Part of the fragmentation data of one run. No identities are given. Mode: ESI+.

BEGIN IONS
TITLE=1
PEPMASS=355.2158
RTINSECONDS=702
199.0486 43
235.1181 44
300.3156 440
301.3167 138
353.1431 43
355.2144 999
END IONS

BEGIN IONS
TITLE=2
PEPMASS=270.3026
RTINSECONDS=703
69.0379 25
102.1003 46
133.0754 20
184.1890 31
186.2023 345
187.2103 33
226.2359 183
227.2395 47
268.2508 47
270.3028 999
END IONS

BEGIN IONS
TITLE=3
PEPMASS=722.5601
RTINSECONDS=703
104.0804 281
132.0776 116
178.0890 27
315.1914 27
590.5447 28
685.4420 78
686.4451 38
719.5556 44
720.5504 46
722.5626 999
END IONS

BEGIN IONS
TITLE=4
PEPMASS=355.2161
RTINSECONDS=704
74.0032 55
171.0921 85
181.0668 60
265.0890 64
282.3053 55
295.1426 103
300.3157 586
301.3209 78
353.1632 182
355.2152 999
END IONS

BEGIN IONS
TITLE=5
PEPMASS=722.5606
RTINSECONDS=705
104.0809 236
132.0795 79
178.0913 17
466.3110 23
685.4383 95
686.4445 25
719.5455 17
720.5219 26
720.5913 36
722.5610 999
END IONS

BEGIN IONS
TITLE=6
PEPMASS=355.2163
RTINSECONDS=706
123.0173 44
133.0779 42
179.0827 39
183.0417 51
223.0831 52
229.1437 41
287.0710 39
300.3204 92
353.1950 57
355.2153 999
END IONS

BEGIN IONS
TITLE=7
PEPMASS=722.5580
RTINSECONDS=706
104.0802 189
105.0829 31
132.0783 95
178.0902 29
685.4438 49
719.5279 25
719.5800 26
720.5417 26
720.6098 41
722.5595 999
END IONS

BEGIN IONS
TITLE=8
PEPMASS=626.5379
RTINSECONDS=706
85.0003 105
99.0171 152
191.1588 47
209.1703 36
311.2146 61
606.6140 35
623.0352 133
624.0373 44
624.5272 65
626.5359 999
END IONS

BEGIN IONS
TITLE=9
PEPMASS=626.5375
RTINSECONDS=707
84.9990 98
99.0173 153
239.2227 47
271.2509 29
311.2114 100
312.2104 33
370.2780 27
623.0347 77
624.5204 83
626.5356 999
END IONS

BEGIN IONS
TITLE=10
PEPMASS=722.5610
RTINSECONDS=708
104.0808 236
132.0785 119
161.1144 15
221.0963 17
685.4379 70
686.4400 25
719.6141 22
720.5103 15
720.5944 28
722.5591 999
END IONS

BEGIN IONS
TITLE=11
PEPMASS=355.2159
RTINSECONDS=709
90.9498 53
148.0654 46
179.0867 83
244.0031 50
285.1169 45
353.1620 76
355.2156 999
END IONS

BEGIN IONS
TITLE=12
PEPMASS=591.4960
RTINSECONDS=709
147.0948 25
335.2462 458
336.2486 82
349.2631 24
363.2790 36
588.5486 87
589.3888 43
589.4529 36
589.5555 25
591.4952 999
END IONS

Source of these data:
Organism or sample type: Sarcophyton glaucum
MS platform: maXis
Extract: dichloromethane-methanol (1:1)
Method: C18 reverse phase, ESI positive, maXis
Latitude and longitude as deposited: 7.21 N, 134.38 E
Material: soft coral tissue, dried
Genotype: clade D
Project: Sarcophyton coral samples from Palau
